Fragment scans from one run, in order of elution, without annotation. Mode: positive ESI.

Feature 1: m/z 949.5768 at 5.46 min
M/Z | Intensity
136.0747 | 45
263.1766 | 52
291.1723 | 67
406.2717 | 96
519.3544 | 118
630.4195 | 58
632.4294 | 47
946.3041 | 47
947.4841 | 55
949.5770 | 999

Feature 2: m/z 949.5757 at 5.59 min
M/Z | Intensity
263.1750 | 94
291.1701 | 38
310.2145 | 36
406.2639 | 33
602.4297 | 72
630.4159 | 65
946.3533 | 33
946.4232 | 33
947.4067 | 38
949.5775 | 999

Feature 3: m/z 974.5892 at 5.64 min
M/Z | Intensity
521.2352 | 45
971.4788 | 49
972.4418 | 72
974.5883 | 999

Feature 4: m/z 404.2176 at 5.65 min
M/Z | Intensity
119.0496 | 53
137.0715 | 68
195.0856 | 52
211.1441 | 113
243.1490 | 999
244.1526 | 100

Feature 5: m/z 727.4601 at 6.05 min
M/Z | Intensity
295.1634 | 320
313.1752 | 545
366.2352 | 128
384.2487 | 239
394.2331 | 834
395.2356 | 214
412.2447 | 999
413.2497 | 314
483.2831 | 867
484.2793 | 325

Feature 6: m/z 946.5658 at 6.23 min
M/Z | Intensity
211.1424 | 189
239.1359 | 126
282.2157 | 98
393.2475 | 375
451.2895 | 117
534.3300 | 224
535.3353 | 114
633.3947 | 249
946.5706 | 999

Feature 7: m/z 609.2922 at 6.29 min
M/Z | Intensity
107.0842 | 43
119.0873 | 572
120.0863 | 78
135.0793 | 231
138.0687 | 45
195.0869 | 999
196.0903 | 110
348.2302 | 47
376.2222 | 48
437.1927 | 75

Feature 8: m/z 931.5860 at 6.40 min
M/Z | Intensity
818.5029 | 55
931.5869 | 999

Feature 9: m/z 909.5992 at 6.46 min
M/Z | Intensity
182.1174 | 602
295.2003 | 991
394.2716 | 618
477.3086 | 799
478.3100 | 276
495.3168 | 450
576.3759 | 999
594.3860 | 288
665.4239 | 713
666.4236 | 308

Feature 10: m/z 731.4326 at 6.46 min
M/Z | Intensity
505.2645 | 77
618.3503 | 146
619.3491 | 54
731.4322 | 999

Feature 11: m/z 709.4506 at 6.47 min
M/Z | Intensity
157.1359 | 107
183.1141 | 107
254.1482 | 84
295.1636 | 523
296.1706 | 155
366.2324 | 62
394.2345 | 999
395.2360 | 330
465.2707 | 372
466.2789 | 105

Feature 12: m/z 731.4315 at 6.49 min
M/Z | Intensity
337.1120 | 35
618.3499 | 190
619.3422 | 74
731.4305 | 999

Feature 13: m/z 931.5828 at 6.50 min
M/Z | Intensity
155.0829 | 58
223.1085 | 59
302.1465 | 72
325.2099 | 149
326.2186 | 59
377.1786 | 140
378.1873 | 110
438.2940 | 138
439.2912 | 66
931.5851 | 999

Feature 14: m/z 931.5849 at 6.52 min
M/Z | Intensity
325.2173 | 33
377.1814 | 95
378.1853 | 48
438.2979 | 33
439.2970 | 34
818.5046 | 38
928.5739 | 34
931.5856 | 999

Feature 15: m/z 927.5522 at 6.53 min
M/Z | Intensity
325.2108 | 888
377.1825 | 999
378.1926 | 314
438.3023 | 560
927.5542 | 385

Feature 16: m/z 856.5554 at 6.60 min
M/Z | Intensity
86.0975 | 134
198.1525 | 106
227.1742 | 105
311.2328 | 999
312.2384 | 232
320.1609 | 573
424.3190 | 705
425.3207 | 229
537.3983 | 233
538.4052 | 100

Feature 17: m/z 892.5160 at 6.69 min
M/Z | Intensity
182.1165 | 31
295.2036 | 59
477.3080 | 41
745.4454 | 72
746.4492 | 29
747.4711 | 27
892.5147 | 999

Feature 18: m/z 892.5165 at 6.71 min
M/Z | Intensity
182.1198 | 16
745.4483 | 75
746.4449 | 27
892.5154 | 999

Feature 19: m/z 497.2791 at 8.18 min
M/Z | Intensity
303.1872 | 100
385.1558 | 42
441.2154 | 242
442.2185 | 77
497.2820 | 999

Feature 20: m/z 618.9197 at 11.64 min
M/Z | Intensity
237.9793 | 123
393.9719 | 102
413.9742 | 148
415.9727 | 126
455.9829 | 128
475.9883 | 123
477.9879 | 471
540.0057 | 999
558.0174 | 412
615.5803 | 104

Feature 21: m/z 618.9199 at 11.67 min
M/Z | Intensity
195.9759 | 173
269.9367 | 119
295.9043 | 128
393.9688 | 280
455.9922 | 189
475.9916 | 341
477.9839 | 280
540.0071 | 999
558.0204 | 329
616.5818 | 133

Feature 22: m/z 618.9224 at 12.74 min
M/Z | Intensity
351.9674 | 141
393.9719 | 144
475.9942 | 257
477.9906 | 378
540.0038 | 999
558.0173 | 239
615.5807 | 373

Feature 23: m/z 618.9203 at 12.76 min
M/Z | Intensity
351.9542 | 188
368.9507 | 263
393.9745 | 194
415.9726 | 247
455.9922 | 214
477.9893 | 587
540.0025 | 999
558.0168 | 319
615.5805 | 420
616.5788 | 317

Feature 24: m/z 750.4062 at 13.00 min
M/Z | Intensity
195.9728 | 57
226.9483 | 48
237.9852 | 45
436.9357 | 47
709.3776 | 999
710.3154 | 52
710.3833 | 493
711.3813 | 438
712.3745 | 97

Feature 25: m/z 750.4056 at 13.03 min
M/Z | Intensity
226.9499 | 81
295.8946 | 65
541.9347 | 54
709.3807 | 999
710.3887 | 476
711.3803 | 438
712.3798 | 235

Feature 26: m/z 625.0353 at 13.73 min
M/Z | Intensity
393.9700 | 24
413.9775 | 19
455.9871 | 19
475.9933 | 28
477.9901 | 44
540.0060 | 116
541.0081 | 18
558.0161 | 43
622.0291 | 999
623.0320 | 184

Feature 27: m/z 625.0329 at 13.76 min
M/Z | Intensity
393.9707 | 22
413.9760 | 16
455.9885 | 20
475.9937 | 22
477.9879 | 44
540.0059 | 117
541.0087 | 18
558.0170 | 41
622.0289 | 999
623.0320 | 184

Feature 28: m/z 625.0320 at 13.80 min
M/Z | Intensity
393.9701 | 22
415.9729 | 18
455.9880 | 20
475.9930 | 22
477.9897 | 44
540.0054 | 112
541.0083 | 16
558.0163 | 40
622.0287 | 999
623.0315 | 177

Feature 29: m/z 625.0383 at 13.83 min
M/Z | Intensity
393.9705 | 22
413.9772 | 18
415.9717 | 17
455.9870 | 22
475.9932 | 23
477.9890 | 42
540.0057 | 115
558.0165 | 40
622.0290 | 999
623.0319 | 175

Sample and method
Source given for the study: food metagenome
Acquired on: maXis
Study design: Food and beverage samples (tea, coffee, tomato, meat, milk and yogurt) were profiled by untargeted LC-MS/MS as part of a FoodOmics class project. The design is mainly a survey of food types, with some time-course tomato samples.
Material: coffee
Extract: ethanol
Method: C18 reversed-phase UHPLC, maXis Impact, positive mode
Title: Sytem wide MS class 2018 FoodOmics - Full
